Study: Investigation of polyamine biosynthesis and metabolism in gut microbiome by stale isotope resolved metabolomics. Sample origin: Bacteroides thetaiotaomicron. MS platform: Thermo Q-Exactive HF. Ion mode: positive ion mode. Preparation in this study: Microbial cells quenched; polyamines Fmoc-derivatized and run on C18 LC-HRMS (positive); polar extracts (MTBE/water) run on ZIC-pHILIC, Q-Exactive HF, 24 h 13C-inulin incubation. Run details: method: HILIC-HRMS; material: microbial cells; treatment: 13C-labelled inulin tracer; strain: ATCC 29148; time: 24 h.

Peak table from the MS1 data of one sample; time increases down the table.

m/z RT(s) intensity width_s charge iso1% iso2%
285.144 532 2.8e5 16 - - -
319.666 532 2.6e5 8 - - -
278.148 532 2.4e5 16 - - -
178.059 533 2.5e5 16 - - -
172.169 533 2.4e5 13 - - -
554.304 533 1.3e6 19 - - -
278.658 533 8.7e5 14 - - -
505.225 533 3.7e5 12 - - -
248.143 533 3.6e5 14 - - -
586.269 533 3.5e5 16 - - -
311.123 533 3.3e5 21 - - -
200.619 534 2.0e6 16 2 22 -
219.134 534 9.0e5 19 - - -
126.022 534 5.6e5 13 - - -
95.061 534 3.8e5 25 - - -
64.527 534 3.7e5 17 - - -
190.082 534 3.5e5 17 - - -
81.045 534 3.1e5 13 - - -
505.571 534 2.9e5 14 - - -
257.825 534 2.8e5 8 - - -
373.073 534 2.7e5 16 - - -
155.513 534 2.6e5 19 - - -
258.399 534 2.3e5 11 - - -
256.913 534 2.3e5 13 - - -
64.528 534 2.2e5 17 - - -
156.643 534 2.2e5 21 - - -
259.315 534 2.2e5 13 - - -
464.709 534 2.2e5 8 2 62 -
82.053 534 4.6e5 16 - - -
126.066 534 3.9e5 13 - - -
448.219 534 2.8e5 2 - - -
90.052 534 2.8e5 5 - - -
120.576 534 2.6e5 14 - - -
130.050 535 1.1e6 23 - - -
156.071 535 9.4e5 14 - - -
149.064 535 6.6e5 23 - - -
155.966 535 3.8e5 7 - - -
586.771 535 2.3e5 16 - - -
311.146 536 9.7e5 15 - - -
155.045 536 2.4e5 17 - - -
535.258 536 2.3e5 25 - - -
155.942 537 4.3e5 6 - - -
157.074 537 1.6e6 23 - - -
97.040 537 3.0e5 18 - - -
114.055 537 2.5e5 12 - - -
89.996 537 2.3e5 4 - - -
118.086 538 2.8e6 15 - - -
156.083 538 8.3e5 16 - - -
279.159 538 6.9e5 123 - - -
112.059 538 4.4e5 13 - - -
258.345 538 3.9e5 3 - - -
156.086 538 3.9e5 19 - - -
156.187 539 6.0e5 4 - - -
623.059 539 2.9e5 19 - - -
542.772 539 2.4e5 8 - - -
128.082 539 2.3e5 15 - - -
209.092 540 2.4e6 16 1 13 -
104.071 540 2.2e6 4 - - -
156.069 540 9.7e5 22 - - -
182.092 540 8.8e5 29 - - -
203.139 540 7.8e5 14 - - -
333.192 540 4.2e5 18 - - -
391.283 540 4.0e5 5 - - -
497.709 540 3.5e5 18 - - -
412.716 540 3.0e5 16 - - -
398.208 540 2.8e5 9 - - -
218.150 540 2.8e5 7 - - -
399.198 541 3.0e5 4 - - -
622.808 541 2.6e5 5 - - -
334.677 542 6.1e5 17 - - -
89.808 543 2.2e5 12 - - -
138.102 545 3.1e5 26 - - -
93.065 546 2.9e5 17 - - -
290.134 547 7.4e5 34 - - -
132.083 547 3.6e5 15 - - -
328.186 547 2.5e5 25 - - -
104.071 548 3.0e6 8 - - -
205.118 548 7.2e5 25 - - -
514.243 548 4.3e5 13 2 71 -
402.234 548 3.2e5 19 - - -
91.052 549 6.4e5 19 - - -
110.072 550 3.0e6 5 - - -
130.050 550 2.7e6 11 - - -
133.080 550 2.6e6 17 - - -
427.709 550 1.3e6 17 1 13 -
245.106 550 7.3e5 18 1 13 -
232.091 550 3.8e5 14 - - -
229.088 550 3.7e5 11 - - -
231.099 551 8.2e5 15 - - -
394.698 551 5.4e5 20 2 43 -
134.081 551 4.9e5 16 - - -
357.188 551 3.7e5 18 - - -
425.373 551 2.3e5 17 - - -
90.104 551 8.3e5 5 - - -
90.008 551 3.7e5 4 - - -
295.113 552 3.8e5 21 - - -
148.053 552 2.3e5 7 - - -
133.074 553 6.3e5 14 - - -
428.211 553 5.4e5 15 - - -
90.114 553 3.3e5 8 - - -
89.996 553 2.6e5 13 - - -
132.071 554 2.7e5 8 - - -
315.177 554 2.4e5 13 - - -
292.163 554 2.4e5 15 - - -
84.045 555 1.4e6 18 - - -
132.071 555 3.4e5 8 - - -
739.356 555 2.7e5 8 3 92 -
183.124 555 2.2e5 13 - - -
217.129 555 2.9e6 16 1 9 -
347.156 555 1.2e6 12 1 15 -
86.061 555 1.1e6 5 - - -
664.115 555 1.0e6 14 - - -
268.102 555 5.3e5 19 - - -
501.227 555 3.9e5 14 - - -
526.262 555 3.3e5 14 - - -
287.171 555 3.3e5 12 - - -
654.302 555 2.8e5 9 - - -
413.208 555 2.7e5 9 - - -
297.108 555 2.5e5 21 - - -
348.140 556 5.4e5 12 - - -
479.551 556 4.2e5 10 3 85 -
718.823 557 5.0e5 24 2 86 -
304.870 557 4.7e5 4 - - -
148.067 557 2.6e5 11 - - -
274.151 557 2.3e5 23 - - -
665.119 558 2.8e5 16 - - -
259.092 559 1.9e6 15 1 13 -
130.069 559 1.2e6 12 - - -
148.064 559 5.2e5 2 - - -
90.006 559 3.4e5 4 - - -
329.182 559 2.5e5 23 - - -
189.123 559 1.5e6 16 - - -
83.061 559 5.6e5 19 - - -
417.245 559 4.4e5 13 - - -
136.062 559 3.8e5 15 - - -
408.234 559 3.0e5 18 - - -
148.053 559 2.6e5 9 - - -
304.145 559 2.5e5 12 2 45 -
333.564 559 2.3e5 18 - - -
123.055 560 6.3e5 19 - - -
90.060 560 2.5e5 8 - - -
247.093 560 2.2e5 18 - - -
133.061 561 8.8e5 4 - - -
90.052 561 4.4e5 9 - - -
212.004 562 1.6e6 21 1 7 11
317.193 562 3.8e5 18 - - -
416.225 562 1.5e6 15 1 22 -
543.914 563 5.7e5 19 3 90 -
148.079 563 4.1e5 14 - - -
104.067 563 2.5e5 6 - - -
208.616 563 1.5e6 14 - - -
387.198 563 2.3e5 14 - - -
306.166 566 1.5e6 17 2 33 -
69.034 566 7.6e5 6 - - -
190.071 566 7.3e5 19 - - -
539.265 566 5.6e5 23 - - -
209.118 566 3.1e5 12 - - -
544.582 566 2.5e5 9 - - -
413.762 566 4.5e5 32 2 62 -
104.067 566 4.1e5 5 - - -
225.123 566 3.4e5 15 - - -
374.165 566 2.6e5 17 - - -
509.233 566 2.5e5 5 - - -
133.061 568 2.3e6 13 1 7 -
84.045 568 1.9e6 7 - - -
175.108 568 1.6e6 16 - - -
59.061 568 1.3e6 128 - - -
104.131 568 6.5e5 2 - - -
147.956 568 2.2e5 12 - - -
134.045 569 2.4e6 6 - - -
245.077 569 8.6e5 18 - - -
539.599 569 5.2e5 14 - - -
570.299 569 5.1e5 14 1 26 -
104.063 569 3.0e5 7 - - -
173.092 569 2.7e5 14 - - -
373.171 569 4.3e5 23 - - -
84.045 570 1.9e6 2 - - -
104.067 570 6.9e5 5 - - -
148.053 570 4.0e5 8 - - -
539.933 570 2.8e5 11 - - -
148.069 570 2.4e5 14 - - -
435.218 570 2.3e5 9 - - -
190.118 572 3.0e6 16 1 9 -
120.066 572 2.7e6 6 - - -
118.123 572 8.2e5 21 1 9 -
289.187 572 4.9e5 17 - - -
319.197 572 3.9e5 19 - - -
304.871 572 3.0e5 6 - - -
84.045 572 2.2e6 5 - - -
104.131 572 8.5e5 6 - - -
150.064 572 5.3e5 20 - - -
148.067 572 4.7e5 16 - - -
148.163 572 3.6e5 9 - - -
147.096 572 3.1e5 14 - - -
404.213 572 2.7e5 15 - - -
202.629 573 3.6e5 3 - - -
104.379 573 2.3e5 5 - - -
202.610 573 3.5e5 14 2 24 -
131.053 573 3.5e5 24 - - -
304.161 574 7.0e5 14 1 19 -
